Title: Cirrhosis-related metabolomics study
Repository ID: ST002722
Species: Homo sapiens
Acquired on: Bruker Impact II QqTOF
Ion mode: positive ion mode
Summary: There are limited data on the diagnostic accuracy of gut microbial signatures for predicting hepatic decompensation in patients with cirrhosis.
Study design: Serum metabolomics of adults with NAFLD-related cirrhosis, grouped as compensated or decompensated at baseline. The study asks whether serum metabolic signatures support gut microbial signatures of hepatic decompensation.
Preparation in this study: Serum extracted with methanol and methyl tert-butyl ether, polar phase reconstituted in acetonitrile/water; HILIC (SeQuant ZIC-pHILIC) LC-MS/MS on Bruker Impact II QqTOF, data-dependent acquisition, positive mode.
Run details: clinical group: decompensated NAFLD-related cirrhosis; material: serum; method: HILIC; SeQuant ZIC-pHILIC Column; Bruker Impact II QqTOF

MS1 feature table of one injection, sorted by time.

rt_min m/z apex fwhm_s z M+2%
33.56 141.096 4.0e2 13 - -
33.61 183.144 4.7e2 14 - -
33.61 199.138 4.6e2 10 - -
33.63 297.249 9.9e2 50 - -
33.63 311.266 7.2e2 19 - -
33.71 339.335 7.9e2 21 - -
33.71 241.223 6.0e2 28 - -
33.71 113.076 5.0e2 25 - -
33.75 166.103 5.8e2 6 - -
33.75 163.139 4.1e2 7 - -
33.77 283.234 6.2e2 65 - -
33.77 210.094 1.1e3 14 - -
33.77 115.075 8.7e2 53 - -
33.77 117.096 6.0e2 12 - -
33.77 309.233 4.9e2 6 - -
33.79 420.340 8.6e2 130 - -
33.79 133.110 6.9e2 56 - -
33.79 199.177 5.5e2 6 - -
33.82 101.064 8.1e2 10 - -
33.82 399.257 4.1e2 14 - -
33.84 348.318 5.7e2 9 - -
33.85 89.075 6.5e2 50 - -
33.87 391.292 4.1e2 4 - -
33.91 344.236 6.8e2 14 - -
33.91 109.081 9.0e2 97 - -
33.91 376.350 7.4e2 54 - -
33.91 110.065 6.9e2 42 - -
33.91 185.124 5.7e2 10 - -
33.91 163.139 5.1e2 27 - -
33.91 227.179 4.8e2 18 - -
33.94 166.103 6.8e2 32 - -
33.94 419.321 6.0e2 5 - -
33.95 255.204 6.9e2 7 - -
33.95 199.175 5.2e2 14 - -
34.01 172.139 4.8e2 7 - -
34.02 282.110 1.3e3 10 - -
34.02 314.277 4.5e2 15 - -
34.05 159.071 8.1e2 41 - -
34.05 296.123 6.5e2 27 - -
34.05 153.072 6.3e2 30 - -
34.09 226.081 5.9e2 22 - -
34.09 419.327 4.0e2 6 - -
34.09 89.064 7.5e2 51 - -
34.09 199.140 5.5e2 12 - -
34.12 371.324 4.5e2 6 - -
34.14 723.947 5.4e2 8 - -
34.14 167.113 4.3e2 8 - -
34.15 171.107 1.1e3 10 - -
34.15 682.494 5.2e2 21 - -
34.19 696.934 4.7e2 26 - -
34.22 115.091 6.7e2 47 - -
34.22 296.122 6.0e2 6 - -
34.22 419.324 5.2e2 47 - -
34.22 213.154 5.0e2 6 - -
34.23 299.266 3.4e2 7 - -
34.25 128.087 7.0e2 9 - -
34.25 128.031 6.4e2 61 - -
34.25 313.281 4.8e2 9 - -
34.26 210.092 7.7e2 7 - -
34.26 155.113 7.0e2 11 - -
34.26 137.076 6.6e2 19 - -
34.26 391.291 5.3e2 15 - -
34.29 376.347 7.2e2 15 - -
34.29 269.218 7.1e2 15 - -
34.29 348.319 5.3e2 16 - -
34.29 132.070 4.4e2 6 - -
34.30 141.119 9.6e2 32 - -
34.30 126.071 5.8e2 16 - -
34.30 682.497 5.5e2 17 - -
34.34 339.352 8.4e2 20 - -
34.34 124.044 4.5e2 14 - -
34.35 344.235 8.1e2 20 - -
34.39 329.219 7.5e2 45 - -
34.39 241.187 5.1e2 16 - -
34.39 226.080 4.7e2 11 - -
34.40 168.081 6.2e2 9 - -
34.40 313.282 4.5e2 5 - -
34.41 297.249 7.9e2 15 - -
34.41 128.031 6.8e2 6 - -
34.46 426.221 4.5e2 12 - -
34.46 163.082 3.9e2 5 - -
34.49 241.223 5.1e2 8 - -
34.50 347.204 7.6e2 53 - -
34.53 133.111 7.2e2 13 - -
34.54 251.192 8.5e2 40 - -
34.54 309.233 5.2e2 16 - -
34.58 110.065 5.5e2 6 - -
34.58 162.081 4.7e2 16 - -
34.63 143.087 5.5e2 8 - -
34.63 163.139 5.0e2 17 - -
34.63 528.276 4.3e2 9 - -
34.66 126.071 6.4e2 6 - -
34.66 344.235 5.9e2 16 - -
34.66 132.070 5.1e2 6 - -
34.66 155.112 4.4e2 6 - -
34.66 382.090 7.0e2 96 - -
34.66 239.155 6.3e2 75 - -
34.66 163.081 5.2e2 7 - -
34.68 227.182 6.0e2 10 - -
34.69 329.216 5.4e2 14 - -
34.69 723.945 5.3e2 5 - -
34.69 167.111 4.5e2 7 - -
34.69 150.097 4.3e2 9 - -
34.69 193.150 3.5e2 6 - -
34.71 229.206 6.5e2 54 - -
34.71 305.191 5.3e2 6 - -
34.71 159.070 4.8e2 14 - -
34.77 73.068 6.3e2 28 - -
34.77 168.074 5.0e2 6 - -
34.77 309.234 6.9e2 14 - -
34.77 332.294 4.3e2 9 - -
34.81 348.320 6.3e2 29 - -
34.81 399.258 4.4e2 8 - -
34.81 107.075 4.0e2 14 - -
34.82 296.123 7.0e2 30 - -
34.89 227.179 6.6e2 9 - -
34.89 723.944 5.0e2 12 - -
34.91 251.194 7.1e2 17 - -
34.91 241.224 5.2e2 10 - -
34.94 420.341 8.2e2 25 - -
